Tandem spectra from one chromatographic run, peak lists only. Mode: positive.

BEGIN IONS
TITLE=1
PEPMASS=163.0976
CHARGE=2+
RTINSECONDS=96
54.034 100
55.055 11
57.070 25
81.045 73
89.060 21
101.096 5
122.071 62
136.087 5
140.082 5
163.098 35
END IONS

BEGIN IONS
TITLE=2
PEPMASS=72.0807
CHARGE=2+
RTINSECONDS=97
54.034 2
55.042 7
55.054 1
72.081 100
END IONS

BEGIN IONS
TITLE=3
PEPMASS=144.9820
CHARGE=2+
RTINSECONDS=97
57.070 5
58.065 10
62.929 12
89.060 6
100.112 19
103.955 4
121.966 100
144.982 2
END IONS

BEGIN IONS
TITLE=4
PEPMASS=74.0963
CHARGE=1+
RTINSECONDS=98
74.096 100
END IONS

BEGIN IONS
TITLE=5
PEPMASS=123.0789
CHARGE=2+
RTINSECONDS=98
82.053 100
123.079 7
END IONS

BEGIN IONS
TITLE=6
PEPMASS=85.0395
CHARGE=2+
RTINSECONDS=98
85.040 100
85.076 1
END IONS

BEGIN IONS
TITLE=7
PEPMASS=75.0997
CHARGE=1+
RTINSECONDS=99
58.029 1
75.100 100
END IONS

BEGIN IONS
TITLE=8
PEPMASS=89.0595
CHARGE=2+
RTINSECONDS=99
70.738 3
71.068 3
72.044 16
72.667 3
81.896 3
83.344 3
89.060 100
93.775 3
99.989 3
104.543 3
END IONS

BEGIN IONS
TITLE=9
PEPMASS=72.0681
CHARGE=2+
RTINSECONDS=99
54.034 24
55.042 100
55.055 28
END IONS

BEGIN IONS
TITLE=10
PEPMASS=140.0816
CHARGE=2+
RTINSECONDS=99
57.045 7
58.029 100
72.081 2
81.021 4
98.071 50
99.055 41
122.071 27
140.082 43
END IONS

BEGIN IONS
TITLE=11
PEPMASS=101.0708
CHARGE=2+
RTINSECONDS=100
55.055 13
56.050 3
57.070 42
58.029 4
59.061 100
60.045 17
84.068 3
101.071 14
END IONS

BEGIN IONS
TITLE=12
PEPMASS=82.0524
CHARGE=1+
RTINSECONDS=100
52.991 11
54.034 27
55.037 57
69.917 13
82.052 100
END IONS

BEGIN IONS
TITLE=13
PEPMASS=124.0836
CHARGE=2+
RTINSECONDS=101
82.052 1
83.056 1
83.060 4
124.087 100
END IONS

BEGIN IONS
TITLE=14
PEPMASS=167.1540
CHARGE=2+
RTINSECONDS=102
96.081 3
122.096 4
124.112 2
125.082 100
150.128 3
167.154 31
END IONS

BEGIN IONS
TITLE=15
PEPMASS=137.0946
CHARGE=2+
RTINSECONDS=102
54.034 28
55.042 83
68.050 5
81.070 9
95.060 12
95.085 9
96.056 14
109.063 7
110.071 6
137.095 100
END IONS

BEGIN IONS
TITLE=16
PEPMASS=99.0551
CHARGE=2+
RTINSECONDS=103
56.050 5
57.045 21
57.058 6
58.029 25
58.053 8
71.060 5
72.044 31
81.070 5
82.048 20
99.055 100
END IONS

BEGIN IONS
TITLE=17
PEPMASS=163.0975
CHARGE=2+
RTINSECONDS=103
54.034 65
55.055 34
57.070 95
81.045 56
83.085 8
89.060 100
101.096 21
107.070 23
122.071 45
163.098 37
END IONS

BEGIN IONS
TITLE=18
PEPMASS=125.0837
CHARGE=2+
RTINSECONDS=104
69.070 3
83.060 21
84.064 20
84.081 9
125.084 100
END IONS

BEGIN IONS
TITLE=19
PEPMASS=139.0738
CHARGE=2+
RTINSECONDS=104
57.021 14
68.997 19
70.065 24
96.081 43
97.076 81
98.047 100
98.096 73
111.092 73
122.096 27
139.075 18
END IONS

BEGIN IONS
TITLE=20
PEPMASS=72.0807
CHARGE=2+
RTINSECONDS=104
54.034 2
55.042 12
56.050 1
57.045 1
72.081 100
END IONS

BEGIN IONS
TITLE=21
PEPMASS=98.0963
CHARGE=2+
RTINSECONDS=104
54.034 25
56.037 2
56.050 9
57.045 37
70.065 16
71.060 5
79.054 2
81.045 100
81.070 4
98.096 58
END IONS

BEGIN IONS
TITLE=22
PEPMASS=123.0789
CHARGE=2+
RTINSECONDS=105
82.052 100
123.079 5
END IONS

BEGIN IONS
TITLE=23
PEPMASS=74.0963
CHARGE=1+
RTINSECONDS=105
74.096 100
END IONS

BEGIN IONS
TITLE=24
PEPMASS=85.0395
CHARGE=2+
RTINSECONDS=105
85.040 100
85.076 1
END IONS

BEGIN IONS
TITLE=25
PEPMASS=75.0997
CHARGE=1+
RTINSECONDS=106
57.045 1
58.029 1
75.100 100
END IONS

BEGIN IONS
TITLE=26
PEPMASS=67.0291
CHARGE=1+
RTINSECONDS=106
67.029 100
67.054 1
END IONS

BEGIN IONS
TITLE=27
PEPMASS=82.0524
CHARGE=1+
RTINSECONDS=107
54.034 21
55.031 11
55.037 77
68.964 9
72.095 9
82.052 100
END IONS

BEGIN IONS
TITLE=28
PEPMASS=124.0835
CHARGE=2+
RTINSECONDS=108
73.836 1
82.052 1
83.056 2
83.060 4
124.087 100
END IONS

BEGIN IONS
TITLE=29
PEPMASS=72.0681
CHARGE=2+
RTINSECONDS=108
54.034 11
55.018 3
55.042 43
55.054 9
72.068 100
END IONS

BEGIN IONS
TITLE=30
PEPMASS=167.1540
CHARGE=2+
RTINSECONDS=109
96.081 4
122.096 5
124.112 4
125.082 100
125.107 3
150.128 6
167.154 46
END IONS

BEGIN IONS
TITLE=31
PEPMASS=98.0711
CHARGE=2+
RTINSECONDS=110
54.034 18
56.037 3
56.050 5
57.021 2
57.045 24
70.065 7
71.060 3
81.045 72
98.071 100
END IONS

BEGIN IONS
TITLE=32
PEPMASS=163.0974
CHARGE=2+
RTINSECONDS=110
54.034 100
55.054 9
57.070 18
81.045 69
89.060 25
122.071 67
123.079 2
136.087 6
140.082 2
163.098 33
END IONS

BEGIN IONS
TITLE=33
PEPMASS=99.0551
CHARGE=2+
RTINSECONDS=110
55.037 4
57.045 24
57.058 6
58.029 32
58.053 9
58.065 4
72.044 36
81.070 6
82.048 19
99.055 100
END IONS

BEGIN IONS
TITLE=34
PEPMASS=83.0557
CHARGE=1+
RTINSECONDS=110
55.055 35
56.013 5
56.050 100
END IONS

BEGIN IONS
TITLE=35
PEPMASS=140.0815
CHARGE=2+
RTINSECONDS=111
57.045 7
58.029 100
72.081 2
81.021 4
98.071 65
99.055 45
122.071 33
140.082 50
END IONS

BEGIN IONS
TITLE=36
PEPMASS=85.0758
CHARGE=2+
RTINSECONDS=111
85.040 100
85.076 1
END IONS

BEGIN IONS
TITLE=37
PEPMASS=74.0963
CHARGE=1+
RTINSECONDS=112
74.060 1
74.096 100
END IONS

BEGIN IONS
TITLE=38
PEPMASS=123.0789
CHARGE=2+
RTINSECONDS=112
82.052 100
123.079 6
END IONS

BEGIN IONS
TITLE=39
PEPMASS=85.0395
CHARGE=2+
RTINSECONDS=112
85.040 100
85.076 1
END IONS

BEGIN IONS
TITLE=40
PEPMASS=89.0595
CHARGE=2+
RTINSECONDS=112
58.029 5
68.192 3
70.834 3
71.068 5
72.044 13
76.751 3
89.060 100
91.621 6
91.624 5
101.466 3
END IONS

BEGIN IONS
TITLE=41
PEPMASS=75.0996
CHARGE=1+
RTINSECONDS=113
57.045 1
58.029 1
75.100 100
END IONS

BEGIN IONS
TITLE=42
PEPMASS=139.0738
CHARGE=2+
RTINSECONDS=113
57.021 19
68.997 19
70.065 19
96.081 33
97.076 73
98.047 100
98.096 66
111.092 63
122.096 27
139.074 25
END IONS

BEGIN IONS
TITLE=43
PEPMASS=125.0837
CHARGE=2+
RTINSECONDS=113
69.070 4
83.056 4
83.060 26
84.064 19
84.081 6
125.084 100
END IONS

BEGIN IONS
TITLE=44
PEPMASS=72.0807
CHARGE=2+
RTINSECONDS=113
54.034 2
55.042 13
56.050 1
72.081 100
END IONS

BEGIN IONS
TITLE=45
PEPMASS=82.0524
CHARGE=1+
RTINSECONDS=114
50.028 11
54.034 17
55.037 73
82.053 100
END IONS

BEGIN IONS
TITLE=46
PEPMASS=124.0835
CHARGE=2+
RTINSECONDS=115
73.836 1
82.052 1
83.056 2
83.060 5
124.087 100
END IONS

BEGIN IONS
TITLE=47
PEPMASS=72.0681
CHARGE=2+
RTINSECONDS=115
54.034 11
55.042 47
55.055 9
57.045 4
72.068 100
END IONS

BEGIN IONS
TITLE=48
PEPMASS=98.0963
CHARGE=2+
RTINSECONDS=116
54.034 25
56.037 5
56.050 7
57.021 3
57.045 33
70.065 11
71.060 4
81.045 100
81.070 3
98.096 42
END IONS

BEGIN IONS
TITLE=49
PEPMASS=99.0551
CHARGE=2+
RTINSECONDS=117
55.037 4
57.045 24
58.029 32
58.053 7
71.060 4
72.044 29
81.070 4
82.042 4
82.048 18
99.055 100
END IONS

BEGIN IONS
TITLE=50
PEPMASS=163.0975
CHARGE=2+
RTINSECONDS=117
54.034 100
55.054 6
57.070 20
81.045 74
82.053 2
89.060 17
122.071 67
136.087 4
140.082 4
163.098 28
END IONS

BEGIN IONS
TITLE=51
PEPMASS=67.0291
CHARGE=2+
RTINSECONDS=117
67.029 100
67.054 1
END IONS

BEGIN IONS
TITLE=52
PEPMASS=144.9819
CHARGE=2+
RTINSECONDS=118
57.070 4
58.065 9
62.929 12
89.060 5
100.112 18
103.955 4
121.966 100
144.982 2
END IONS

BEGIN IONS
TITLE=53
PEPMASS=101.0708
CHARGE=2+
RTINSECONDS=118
53.003 2
55.055 11
56.050 3
57.070 34
58.029 3
59.061 100
60.045 12
84.068 3
101.071 15
END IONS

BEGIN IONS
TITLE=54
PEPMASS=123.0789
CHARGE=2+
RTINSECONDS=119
82.053 100
123.079 6
END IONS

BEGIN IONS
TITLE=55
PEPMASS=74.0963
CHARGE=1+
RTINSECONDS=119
74.096 100
END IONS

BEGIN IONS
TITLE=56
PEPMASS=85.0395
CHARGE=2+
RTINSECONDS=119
85.040 100
85.076 1
END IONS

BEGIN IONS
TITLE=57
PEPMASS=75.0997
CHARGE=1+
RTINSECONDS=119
58.029 1
75.100 100
END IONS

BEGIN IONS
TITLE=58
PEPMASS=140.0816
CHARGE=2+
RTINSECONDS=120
57.045 7
58.029 100
72.081 2
81.021 5
98.071 52
99.055 44
122.071 27
140.082 43
END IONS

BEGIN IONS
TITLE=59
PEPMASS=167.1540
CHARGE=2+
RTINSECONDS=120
96.081 3
122.096 4
124.112 2
125.082 100
150.128 4
167.154 31
END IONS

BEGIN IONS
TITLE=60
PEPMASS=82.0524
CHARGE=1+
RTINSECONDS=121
54.034 12
55.037 100
68.977 9
82.052 98
END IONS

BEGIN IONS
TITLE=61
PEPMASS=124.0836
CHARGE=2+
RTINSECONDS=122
82.052 1
83.056 2
83.060 4
124.087 100
END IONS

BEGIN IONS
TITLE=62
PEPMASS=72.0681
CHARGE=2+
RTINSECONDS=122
54.034 11
55.042 46
55.055 6
56.050 4
72.068 100
END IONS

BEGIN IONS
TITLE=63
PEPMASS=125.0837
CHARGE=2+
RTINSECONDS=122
83.060 19
84.064 20
84.081 6
125.084 100
END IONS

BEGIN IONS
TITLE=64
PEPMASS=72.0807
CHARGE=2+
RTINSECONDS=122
54.034 2
55.042 8
72.081 100
END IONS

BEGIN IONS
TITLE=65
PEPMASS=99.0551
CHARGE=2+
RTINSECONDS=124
55.037 4
57.045 18
57.058 7
58.029 25
58.053 10
58.065 6
72.044 31
81.070 4
82.048 16
99.055 100
END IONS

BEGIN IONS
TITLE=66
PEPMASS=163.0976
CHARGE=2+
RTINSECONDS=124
54.034 100
55.054 6
57.070 19
81.045 74
82.052 5
89.060 18
122.071 71
136.087 6
140.082 5
163.098 40
END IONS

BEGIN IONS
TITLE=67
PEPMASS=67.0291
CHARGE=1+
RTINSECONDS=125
67.029 100
67.054 1
END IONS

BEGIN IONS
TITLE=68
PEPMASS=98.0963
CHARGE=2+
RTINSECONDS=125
54.034 24
56.037 3
56.050 6
57.021 3
57.045 35
70.065 10
71.060 4
81.045 100
81.070 3
98.096 41
END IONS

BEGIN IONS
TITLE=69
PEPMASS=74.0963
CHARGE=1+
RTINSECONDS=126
74.096 100
END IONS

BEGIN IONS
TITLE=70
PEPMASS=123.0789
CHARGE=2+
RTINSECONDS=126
82.052 100
123.079 5
END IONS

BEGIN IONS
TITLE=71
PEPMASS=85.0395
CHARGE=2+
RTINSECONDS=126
85.040 100
85.076 1
END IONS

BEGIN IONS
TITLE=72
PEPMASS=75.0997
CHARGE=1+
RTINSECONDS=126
58.029 1
75.100 100
END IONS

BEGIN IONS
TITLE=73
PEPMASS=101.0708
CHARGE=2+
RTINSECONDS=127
53.003 2
55.055 9
56.050 3
57.070 36
58.029 4
59.061 100
60.045 14
84.068 3
101.071 15
END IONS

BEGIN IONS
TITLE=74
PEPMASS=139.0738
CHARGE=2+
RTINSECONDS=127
57.021 22
70.065 25
84.081 15
96.081 48
97.076 91
98.047 100
98.096 81
111.092 87
122.096 28
139.074 22
END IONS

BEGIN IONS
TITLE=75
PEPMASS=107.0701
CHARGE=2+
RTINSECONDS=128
63.044 3
66.034 100
79.054 10
89.060 51
91.054 4
97.471 2
105.070 3
108.758 3
116.080 2
120.565 2
END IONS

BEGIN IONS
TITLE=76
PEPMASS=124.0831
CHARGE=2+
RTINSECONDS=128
73.835 1
83.024 1
83.056 2
83.060 4
124.087 100
END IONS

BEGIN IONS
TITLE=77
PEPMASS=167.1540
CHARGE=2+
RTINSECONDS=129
70.065 3
72.081 3
96.081 7
98.096 2
122.096 9
124.112 7
125.082 100
125.107 4
150.128 11
167.154 72
END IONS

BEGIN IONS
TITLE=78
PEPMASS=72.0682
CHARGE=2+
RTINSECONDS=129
54.034 10
55.042 48
55.054 7
72.068 100
END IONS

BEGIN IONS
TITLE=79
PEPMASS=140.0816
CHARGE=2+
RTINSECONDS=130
57.045 7
58.029 100
72.081 2
81.021 5
98.071 55
99.055 42
122.071 27
140.082 44
END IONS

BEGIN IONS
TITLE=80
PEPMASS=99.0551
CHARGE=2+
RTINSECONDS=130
55.037 5
56.050 4
57.045 21
58.029 33
58.053 7
71.060 4
72.044 31
81.070 4
82.048 21
99.055 100
END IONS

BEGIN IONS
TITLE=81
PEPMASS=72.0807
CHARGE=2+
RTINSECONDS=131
54.034 1
55.042 9
72.081 100
END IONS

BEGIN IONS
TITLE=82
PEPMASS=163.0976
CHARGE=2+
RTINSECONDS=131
54.034 100
55.054 21
57.070 70
81.045 80
83.086 5
89.060 63
101.096 7
122.071 56
123.079 6
163.098 39
END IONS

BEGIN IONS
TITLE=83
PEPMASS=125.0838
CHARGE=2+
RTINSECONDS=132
72.481 4
83.060 22
84.059 4
84.064 21
84.081 10
125.084 100
END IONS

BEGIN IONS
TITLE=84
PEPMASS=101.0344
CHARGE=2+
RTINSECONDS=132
55.055 11
56.050 3
57.070 33
58.029 5
59.061 100
60.045 13
84.068 3
101.034 15
END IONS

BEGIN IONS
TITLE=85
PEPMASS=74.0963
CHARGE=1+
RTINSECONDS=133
74.096 100
END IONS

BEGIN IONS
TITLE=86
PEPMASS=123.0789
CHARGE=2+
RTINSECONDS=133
82.052 100
123.079 5
END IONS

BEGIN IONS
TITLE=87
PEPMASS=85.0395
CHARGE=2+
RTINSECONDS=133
85.040 100
85.076 1
END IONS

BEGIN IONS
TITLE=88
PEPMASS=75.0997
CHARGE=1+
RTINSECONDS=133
58.029 1
75.100 100
END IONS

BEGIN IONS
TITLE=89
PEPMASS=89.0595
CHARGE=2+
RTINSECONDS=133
59.494 3
67.345 3
70.405 2
71.069 6
72.044 16
74.201 3
77.604 2
89.060 100
91.623 13
103.698 3
END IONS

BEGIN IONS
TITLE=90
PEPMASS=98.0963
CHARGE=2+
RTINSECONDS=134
54.034 26
56.037 3
56.050 9
57.021 3
57.045 31
70.065 17
71.060 4
81.045 100
81.070 3
98.096 63
END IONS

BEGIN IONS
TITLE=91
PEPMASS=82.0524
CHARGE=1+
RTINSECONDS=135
54.034 16
55.037 44
59.027 13
74.024 15
82.052 100
END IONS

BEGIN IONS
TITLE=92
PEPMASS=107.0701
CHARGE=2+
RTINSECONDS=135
66.034 100
79.054 6
80.049 3
89.060 37
91.054 3
END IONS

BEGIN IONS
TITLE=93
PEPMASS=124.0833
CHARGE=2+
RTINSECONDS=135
73.836 1
82.052 1
83.056 2
83.060 4
124.087 100
END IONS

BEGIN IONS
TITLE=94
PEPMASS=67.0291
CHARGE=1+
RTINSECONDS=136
67.029 100
67.054 1
END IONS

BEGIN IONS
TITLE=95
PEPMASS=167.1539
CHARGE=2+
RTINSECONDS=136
96.081 3
122.096 4
124.112 3
125.082 100
150.128 4
167.154 30
END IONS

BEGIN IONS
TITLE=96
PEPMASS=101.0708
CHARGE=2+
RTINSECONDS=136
55.055 9
56.050 3
57.070 30
58.029 5
59.061 100
60.045 13
84.068 3
101.071 16
END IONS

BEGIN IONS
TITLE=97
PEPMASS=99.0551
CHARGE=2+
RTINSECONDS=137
56.050 4
57.045 19
57.058 7
58.029 26
58.053 9
71.060 5
72.044 24
81.070 5
82.048 15
99.055 100
END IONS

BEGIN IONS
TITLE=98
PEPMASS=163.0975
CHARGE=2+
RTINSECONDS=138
54.034 100
55.055 8
57.070 17
81.045 72
82.052 3
89.060 17
101.096 3
122.071 55
140.082 6
163.098 28
END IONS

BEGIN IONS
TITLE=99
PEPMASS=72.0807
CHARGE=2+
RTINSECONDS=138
54.034 1
55.042 5
55.055 1
72.081 100
END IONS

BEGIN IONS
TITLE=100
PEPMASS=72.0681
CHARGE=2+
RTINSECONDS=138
54.034 30
55.042 100
55.054 22
END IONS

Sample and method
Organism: Mus musculus
MS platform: Thermo Exactive Plus Orbitrap
Genotype: wild type
Material: bone marrow-derived macrophages
Method: HILIC, positive mode
Treatment: cystine starvation
Time: 9 h
Sample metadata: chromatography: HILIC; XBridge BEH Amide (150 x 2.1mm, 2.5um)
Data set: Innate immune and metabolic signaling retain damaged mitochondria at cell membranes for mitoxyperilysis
